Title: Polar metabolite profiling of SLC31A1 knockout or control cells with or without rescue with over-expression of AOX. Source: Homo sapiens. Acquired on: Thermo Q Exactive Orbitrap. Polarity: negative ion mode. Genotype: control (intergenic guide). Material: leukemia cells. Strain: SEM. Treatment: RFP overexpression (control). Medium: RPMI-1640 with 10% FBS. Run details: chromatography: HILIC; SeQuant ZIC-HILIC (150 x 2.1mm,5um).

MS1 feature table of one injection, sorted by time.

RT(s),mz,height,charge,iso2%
494,145.063,7.1e5,-,-
494,253.057,3.5e5,-,-
494,139.023,3.0e5,-,-
494,325.042,2.3e5,-,-
494,423.079,1.7e5,-,-
494,374.081,1.5e5,-,-
494,467.084,1.5e5,-,-
494,405.086,1.2e5,-,-
494,246.023,1.1e5,-,-
494,255.015,1.0e5,-,-
494,495.080,1.0e5,-,-
494,350.055,9.6e4,-,-
494,303.050,9.5e4,-,-
494,157.051,8.8e4,-,-
494,199.025,8.5e4,-,-
494,259.985,8.5e4,-,-
494,433.083,8.2e4,-,-
494,453.090,7.7e4,-,-
494,431.065,7.5e4,-,-
494,332.031,7.0e4,-,-
494,352.041,6.9e4,-,-
494,397.008,6.9e4,-,-
495,145.027,2.9e5,-,-
495,250.065,8.8e4,-,-
495,334.090,7.3e4,-,-
497,169.014,8.9e5,-,-
497,135.072,2.9e5,-,-
497,120.999,2.1e5,-,-
497,375.076,1.2e5,-,-
497,477.069,1.1e5,-,-
497,379.979,9.6e4,-,-
497,279.037,8.3e4,-,-
497,494.084,7.2e4,-,-
497,359.024,7.0e4,-,-
498,178.992,3.6e5,-,-
498,201.052,2.8e5,-,-
498,123.009,2.6e5,-,-
498,350.042,1.7e5,-,-
498,276.073,1.5e5,-,-
498,361.041,1.4e5,-,-
498,213.041,1.4e5,-,-
498,199.991,1.2e5,-,-
498,421.080,1.2e5,-,-
498,381.031,7.6e4,-,-
498,229.997,7.1e4,-,-
500,151.004,4.7e5,-,-
500,179.020,3.2e5,-,-
500,327.058,3.0e5,-,-
500,324.066,2.5e5,-,-
500,264.073,2.3e5,-,-
500,145.024,2.3e5,-,-
500,153.031,2.0e5,-,-
500,183.030,1.9e5,-,-
500,116.983,1.6e5,-,-
500,372.023,1.4e5,-,-
500,222.992,1.4e5,-,-
500,173.046,1.3e5,-,-
500,239.004,1.1e5,-,-
500,242.176,1.1e5,-,-
500,349.040,1.1e5,-,-
500,142.051,1.0e5,-,-
500,356.056,9.4e4,-,-
500,200.020,8.5e4,-,-
501,331.068,6.8e5,-,-
501,257.982,3.4e5,-,-
501,351.075,1.7e5,-,-
502,133.014,1.9e5,-,-
502,219.176,1.7e5,-,-
502,221.067,1.4e5,-,-
502,335.027,8.6e4,-,-
502,393.093,6.8e4,-,-
503,371.020,1.0e6,-,-
503,237.062,7.7e5,-,-
503,392.092,3.7e5,-,-
503,308.099,1.9e5,-,-
503,143.035,1.6e5,-,-
503,293.069,1.5e5,-,-
503,593.101,1.5e5,-,-
503,162.041,1.4e5,-,-
503,274.057,1.3e5,-,-
503,126.020,1.2e5,-,-
503,280.029,1.0e5,-,-
503,380.065,8.5e4,-,-
503,354.058,7.9e4,-,-
503,350.079,7.2e4,-,-
503,269.030,6.9e4,-,-
503,275.077,6.9e4,-,-
505,91.022,3.6e5,-,-
505,125.024,3.6e5,-,-
505,287.041,2.8e5,-,-
505,129.056,2.4e5,-,-
505,228.000,2.3e5,-,-
505,111.020,1.3e5,-,-
505,200.998,1.2e5,-,-
505,82.030,1.2e5,-,-
505,154.088,9.6e4,-,-
505,294.084,9.2e4,-,-
505,114.056,8.9e4,-,-
505,171.067,8.4e4,-,-
505,245.078,8.3e4,-,-
505,252.034,7.9e4,-,-
505,441.107,7.1e4,-,-
506,231.062,3.8e5,-,-
506,164.983,3.1e5,-,-
506,255.992,2.5e5,-,-
506,74.025,2.4e5,-,-
506,155.035,2.2e5,-,-
506,215.056,1.9e5,-,-
506,395.046,1.6e5,-,-
506,212.003,1.5e5,-,-
506,136.040,1.4e5,-,-
506,402.014,1.3e5,-,-
506,211.002,1.1e5,-,-
506,262.057,1.1e5,-,-
506,229.997,9.7e4,-,-
506,238.065,9.5e4,-,-
506,241.036,9.4e4,-,-
506,294.055,7.5e4,-,-
506,451.093,7.2e4,-,-
508,168.013,7.2e5,-,-
508,165.031,5.0e5,-,-
508,165.096,5.0e5,-,-
508,263.089,3.4e5,1,-
508,122.025,2.9e5,-,-
508,234.062,2.6e5,-,-
508,143.108,2.2e5,-,-
508,279.072,1.8e5,-,-
508,290.100,1.5e5,-,-
508,222.999,1.2e5,-,-
508,309.083,9.9e4,-,-
508,353.090,9.6e4,-,-
508,216.015,9.5e4,-,-
508,156.031,9.0e4,-,-
508,356.084,8.3e4,-,-
508,246.062,7.7e4,-,-
509,353.071,4.6e5,-,-
509,155.000,8.0e5,-,-
509,123.061,2.5e5,-,-
509,110.025,2.1e5,-,-
509,96.009,1.5e5,-,-
509,196.055,1.5e5,-,-
509,355.034,1.4e5,-,-
509,463.110,1.3e5,-,-
509,93.035,1.3e5,-,-
509,411.097,1.3e5,-,-
509,130.999,1.3e5,-,-
509,144.031,1.1e5,-,-
509,368.090,1.1e5,-,-
509,192.040,9.9e4,-,-
509,230.986,9.5e4,-,-
509,333.084,8.2e4,-,-
509,431.064,8.0e4,-,-
509,303.466,7.9e4,-,-
509,317.051,7.4e4,-,-
509,519.101,7.3e4,-,-
511,291.072,7.0e5,-,-
511,221.030,2.2e5,-,-
511,269.014,2.2e5,-,-
511,193.036,2.1e5,-,-
511,207.051,2.0e5,-,-
511,199.171,1.4e5,-,-
511,237.125,1.3e5,-,-
511,378.066,1.2e5,-,-
511,369.068,1.2e5,-,-
511,118.030,1.2e5,-,-
511,157.051,1.1e5,-,-
511,451.023,1.0e5,-,-
511,135.073,9.6e4,-,-
511,124.988,9.3e4,-,-
511,521.115,9.2e4,-,-
511,369.045,8.1e4,-,-
511,159.066,8.0e4,-,-
511,429.090,6.9e4,-,-
512,369.085,3.4e5,-,-
512,357.068,6.6e5,1,-
512,331.088,4.9e5,-,-
512,145.062,3.4e5,-,-
512,187.022,2.8e5,-,-
512,248.974,2.6e5,-,-
512,329.073,2.5e5,-,-
512,345.068,2.2e5,-,-
512,233.067,2.0e5,-,-
512,364.069,1.4e5,-,-
512,123.056,1.4e5,-,-
512,497.096,1.1e5,-,-
512,199.025,1.0e5,-,-
512,185.046,9.1e4,-,-
512,200.986,7.9e4,-,-
512,238.979,7.9e4,-,-
512,408.086,6.8e4,-,-
513,213.982,4.2e5,-,-
513,95.980,2.2e5,-,-
513,440.152,1.4e5,1,-
513,401.058,1.4e5,-,-
513,435.094,1.3e5,-,-
513,301.057,7.9e4,-,-
513,293.088,6.8e4,-,-
515,119.035,1.3e6,-,-
515,439.149,6.0e5,-,-
515,353.054,5.2e5,-,-
515,439.091,4.3e5,1,-
515,419.064,4.3e5,-,-
515,242.080,3.7e5,-,-
515,333.046,3.1e5,-,-
515,381.085,3.1e5,1,-
515,266.060,2.9e5,-,-
515,135.056,1.8e5,-,-
515,418.068,1.7e5,-,-
515,84.009,1.6e5,-,-
515,131.054,1.3e5,-,-
515,198.986,1.2e5,-,-
515,438.095,1.2e5,-,-
515,167.035,1.1e5,-,-
515,173.046,1.1e5,-,-
515,121.041,1.1e5,-,-
515,428.096,1.1e5,-,-
515,417.069,1.0e5,-,-
515,248.050,9.4e4,-,-
515,381.032,8.9e4,-,-
515,351.075,8.5e4,-,-
515,399.024,7.1e4,-,-
516,422.144,1.8e5,1,-
516,609.115,7.9e4,-,-
516,163.074,4.4e5,-,-
516,383.047,4.2e5,1,-
516,154.062,3.4e5,-,-
516,223.046,3.0e5,-,-
516,460.079,2.3e5,-,-
516,151.051,2.0e5,-,-
516,127.999,1.8e5,-,-
516,171.103,1.6e5,-,-
516,199.991,1.5e5,-,-
516,205.036,1.5e5,-,-
516,143.072,1.4e5,-,-
516,215.033,1.3e5,-,-
516,380.091,1.0e5,-,-
516,245.078,8.3e4,-,-
518,448.123,8.7e4,-,-
518,152.989,5.4e5,-,-
518,246.034,2.6e5,1,-
518,292.073,2.1e5,-,-
518,145.060,1.8e5,-,-
518,191.039,1.6e5,-,-
518,108.004,1.6e5,-,-
518,126.020,1.4e5,-,-
518,379.051,1.2e5,-,-
518,227.202,9.7e4,-,-
518,402.117,8.3e4,-,-
518,420.128,8.1e4,-,-
518,347.026,7.7e4,-,-
519,318.097,6.4e5,1,-
519,664.120,5.3e5,1,-
519,256.096,3.1e5,-,-
519,263.041,2.6e5,-,-
519,229.083,1.5e5,-,-
519,171.007,1.2e6,-,-
519,461.075,7.3e5,1,-
519,364.057,6.2e5,-,-
519,383.065,4.5e5,-,-
519,363.057,4.5e5,-,-
519,369.004,2.2e5,1,-
519,197.022,2.1e5,-,-
519,379.069,2.1e5,-,-
519,321.082,1.8e5,-,-
519,96.977,1.5e5,-,-
519,86.025,1.4e5,-,-
519,371.084,1.2e5,-,-
519,381.049,1.2e5,-,-
519,102.028,1.2e5,-,-
519,251.041,9.5e4,-,-
519,390.038,9.2e4,-,-
519,465.070,9.2e4,-,-
519,294.070,9.1e4,-,-
519,362.042,8.2e4,-,-
519,344.047,7.7e4,-,-
519,513.089,7.7e4,-,-
519,377.054,7.6e4,-,-
519,317.033,7.3e4,-,-
519,361.042,7.3e4,-,-
519,267.061,7.3e4,-,-
521,319.048,5.2e5,-,-
521,318.052,2.0e5,-,-
521,102.020,4.3e5,-,-
521,165.020,4.2e5,-,-
521,106.996,4.1e5,-,-
521,76.970,3.4e5,-,-
521,157.124,3.3e5,-,-
521,405.068,2.7e5,-,-
521,115.040,2.4e5,-,-
521,346.047,2.0e5,-,-
521,148.033,1.7e5,-,-
521,331.050,1.7e5,-,-
521,391.053,1.6e5,-,-
521,289.057,1.1e5,-,-
521,280.983,1.0e5,-,-
521,232.984,9.9e4,-,-
521,437.082,9.5e4,-,-
521,448.079,8.5e4,-,-
521,277.145,8.4e4,-,-
521,374.082,8.2e4,-,-
521,241.217,7.8e4,-,-
521,325.185,7.4e4,-,-
522,348.063,1.1e6,-,-
522,353.993,5.5e5,1,-
522,343.043,6.8e5,-,-
522,432.128,6.3e5,1,-
522,365.037,5.5e5,-,-
522,347.044,5.1e5,-,-
522,608.161,4.5e5,1,-
522,217.036,4.5e5,-,-
522,436.082,4.3e5,-,-
522,340.061,4.3e5,-,-
522,363.038,2.8e5,-,-
522,619.099,2.7e5,1,-
522,383.084,1.5e5,-,-
522,389.035,1.5e5,-,-
522,445.079,1.5e5,-,-
522,523.074,1.4e5,-,-
522,263.002,1.3e5,-,-
522,445.099,1.2e5,1,-
522,413.095,1.1e5,-,-
522,479.085,1.1e5,-,-
524,381.109,1.1e5,-,-
524,197.007,5.2e5,-,-
524,449.075,4.2e5,-,-
524,421.062,3.5e5,-,-
524,271.004,3.5e5,-,-
524,429.049,3.4e5,-,-
524,393.068,2.2e5,-,-
524,302.035,2.0e5,-,-
524,278.999,1.8e5,-,-
525,456.087,3.9e5,-,-
525,157.014,5.0e5,-,-
525,437.021,2.7e5,-,-
525,357.027,2.6e5,-,-
525,267.072,2.3e5,-,-
527,389.013,6.3e5,-,-
527,354.065,5.1e5,-,-
527,322.022,5.0e5,-,-
527,361.023,3.8e5,-,-
527,253.057,3.2e5,-,-
527,557.145,3.1e5,-,-
528,73.029,7.3e5,-,-
528,126.003,6.0e5,-,-
528,295.068,3.6e5,-,-
528,366.069,3.3e5,-,-
528,454.157,2.6e5,-,-
530,549.059,7.1e4,-,-
530,374.042,8.3e5,-,-
530,88.012,7.2e5,-,-
530,72.993,5.2e5,-,-
530,393.014,4.5e5,1,-
530,350.049,3.7e5,-,-
530,286.919,2.9e5,-,-
530,424.082,2.7e5,-,-
531,376.006,8.5e4,-,-
531,351.116,7.0e4,-,-
531,131.035,9.1e5,-,-
531,347.061,4.2e5,-,-
531,237.062,3.1e5,-,-
531,256.237,3.1e5,-,-
531,355.052,2.9e5,-,-
533,333.069,4.5e5,-,-
533,369.058,4.4e5,-,-
533,440.105,3.6e5,-,-
533,471.071,3.0e5,1,-
534,230.067,7.7e4,-,-
534,523.092,6.0e5,-,-
534,264.073,5.0e5,-,-
534,291.072,3.9e5,-,-
534,226.997,3.2e5,-,-
536,375.003,8.4e5,-,-
536,272.089,8.0e5,-,-
536,117.008,5.5e5,-,-
536,161.009,5.4e5,-,-
536,535.075,3.2e5,1,-
536,524.093,3.0e5,-,-
536,395.084,2.6e5,-,-
537,83.014,1.3e6,-,-
537,211.002,1.1e6,-,-
537,295.068,5.1e5,-,-
537,174.780,4.6e5,-,-
537,231.063,3.9e5,-,-
537,234.992,2.9e5,-,-
539,253.002,8.7e5,-,-
539,350.048,3.4e5,-,-
539,349.044,2.4e5,-,-
539,393.068,2.4e5,-,-
539,508.083,2.2e5,-,-
540,176.021,1.1e6,-,-
540,838.141,1.0e6,-,-
540,157.014,6.8e5,-,-
540,423.079,6.5e5,-,-
540,371.084,4.2e5,-,-
540,397.965,2.5e5,-,-
540,355.052,2.4e5,-,-
540,565.037,2.1e5,-,-
540,408.006,1.9e5,-,-
542,662.104,6.3e5,-,-
542,334.076,5.1e5,-,-
